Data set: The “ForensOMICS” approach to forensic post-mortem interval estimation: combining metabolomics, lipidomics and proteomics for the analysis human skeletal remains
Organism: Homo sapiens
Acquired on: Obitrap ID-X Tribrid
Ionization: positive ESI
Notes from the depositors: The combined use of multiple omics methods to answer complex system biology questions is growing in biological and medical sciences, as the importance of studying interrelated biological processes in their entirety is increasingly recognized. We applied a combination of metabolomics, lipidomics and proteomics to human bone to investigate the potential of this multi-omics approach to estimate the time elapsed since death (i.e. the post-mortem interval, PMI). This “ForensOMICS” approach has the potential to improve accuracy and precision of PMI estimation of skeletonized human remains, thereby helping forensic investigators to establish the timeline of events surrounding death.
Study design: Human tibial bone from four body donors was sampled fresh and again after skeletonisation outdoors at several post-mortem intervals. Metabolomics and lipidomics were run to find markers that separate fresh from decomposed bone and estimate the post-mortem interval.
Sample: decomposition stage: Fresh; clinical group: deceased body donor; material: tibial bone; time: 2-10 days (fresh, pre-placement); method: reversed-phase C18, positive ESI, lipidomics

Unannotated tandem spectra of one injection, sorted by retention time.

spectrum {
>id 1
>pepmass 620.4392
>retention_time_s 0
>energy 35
620.4414, int 1.000
603.4107, int 0.447
89.0598, int 0.419
133.0860, int 0.401
277.2171, int 0.318
233.1906, int 0.243
491.2847, int 0.177
177.1121, int 0.158
470.5511, int 0.157
205.1614, int 0.147
273.1103, int 0.133
}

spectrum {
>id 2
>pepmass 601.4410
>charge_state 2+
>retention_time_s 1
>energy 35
173.4643, int 1.000
133.0859, int 0.563
173.4548, int 0.374
1010.7469, int 0.278
177.1121, int 0.241
967.0101, int 0.217
975.8715, int 0.188
189.7195, int 0.172
184.1205, int 0.165
134.0894, int 0.159
124.8520, int 0.150
178.1158, int 0.146
116.5522, int 0.140
162.2773, int 0.139
133.0696, int 0.133
120.2859, int 0.122
}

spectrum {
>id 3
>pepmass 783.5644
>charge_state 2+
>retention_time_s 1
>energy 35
173.4617, int 1.000
1302.7334, int 0.082
277.0129, int 0.082
528.5386, int 0.081
1376.0591, int 0.080
390.7784, int 0.079
381.0850, int 0.079
337.1930, int 0.074
133.0860, int 0.071
370.8755, int 0.071
672.3812, int 0.070
237.6242, int 0.064
136.4572, int 0.060
142.2832, int 0.059
195.9241, int 0.057
}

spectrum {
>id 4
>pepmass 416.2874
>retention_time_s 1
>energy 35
89.0599, int 1.000
164.9211, int 0.807
171.1851, int 0.657
111.1220, int 0.612
87.8798, int 0.583
82.9796, int 0.576
282.7979, int 0.569
257.1581, int 0.566
}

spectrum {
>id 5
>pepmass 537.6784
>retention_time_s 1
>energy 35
89.0598, int 1.000
139.1230, int 0.603
196.9145, int 0.568
221.1581, int 0.558
274.9417, int 0.551
196.1405, int 0.521
388.3884, int 0.517
177.1118, int 0.513
}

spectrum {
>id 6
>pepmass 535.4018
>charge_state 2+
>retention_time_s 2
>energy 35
173.4592, int 1.000
133.0860, int 0.472
177.1123, int 0.193
221.1384, int 0.192
1000.7036, int 0.141
356.1276, int 0.135
463.7286, int 0.118
729.5818, int 0.115
958.6432, int 0.114
136.5066, int 0.114
667.5309, int 0.110
680.4109, int 0.107
248.7243, int 0.106
221.6395, int 0.102
246.0219, int 0.098
180.3364, int 0.097
196.7038, int 0.094
131.0709, int 0.089
}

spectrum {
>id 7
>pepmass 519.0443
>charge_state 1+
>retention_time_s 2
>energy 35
89.0597, int 1.000
238.7488, int 0.470
105.0700, int 0.468
127.0058, int 0.460
274.0303, int 0.427
153.1322, int 0.395
}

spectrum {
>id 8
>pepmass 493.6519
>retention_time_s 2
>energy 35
89.0598, int 1.000
133.0862, int 0.745
332.8015, int 0.513
154.0115, int 0.489
443.8628, int 0.485
490.1647, int 0.476
208.0454, int 0.459
113.1402, int 0.454
337.2046, int 0.448
107.0152, int 0.438
89.9663, int 0.413
102.9313, int 0.413
278.9093, int 0.412
147.0051, int 0.408
290.0710, int 0.385
}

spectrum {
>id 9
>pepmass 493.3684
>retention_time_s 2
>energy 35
89.0598, int 1.000
133.0861, int 0.542
288.9228, int 0.404
86.9685, int 0.365
285.0499, int 0.347
225.2033, int 0.322
97.9091, int 0.311
74.9038, int 0.288
95.9574, int 0.284
}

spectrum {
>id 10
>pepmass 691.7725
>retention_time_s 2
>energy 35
133.0859, int 1.000
89.0597, int 0.979
676.7517, int 0.665
664.9649, int 0.640
450.1422, int 0.635
341.1284, int 0.604
441.3911, int 0.572
166.9149, int 0.569
154.8110, int 0.497
}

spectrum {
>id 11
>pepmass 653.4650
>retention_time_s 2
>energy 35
109.9426, int 1.000
89.0598, int 0.998
437.9696, int 0.938
105.8837, int 0.934
319.2218, int 0.815
122.9715, int 0.788
}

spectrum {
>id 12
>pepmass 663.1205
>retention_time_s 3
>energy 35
495.2665, int 1.000
607.3926, int 0.888
383.1427, int 0.589
439.2051, int 0.533
551.3284, int 0.516
327.0775, int 0.379
133.0864, int 0.254
94.0637, int 0.241
242.9329, int 0.226
447.8256, int 0.225
232.2109, int 0.221
174.1013, int 0.208
474.3994, int 0.206
509.2111, int 0.201
508.1379, int 0.200
147.9264, int 0.199
543.7042, int 0.187
155.9654, int 0.186
}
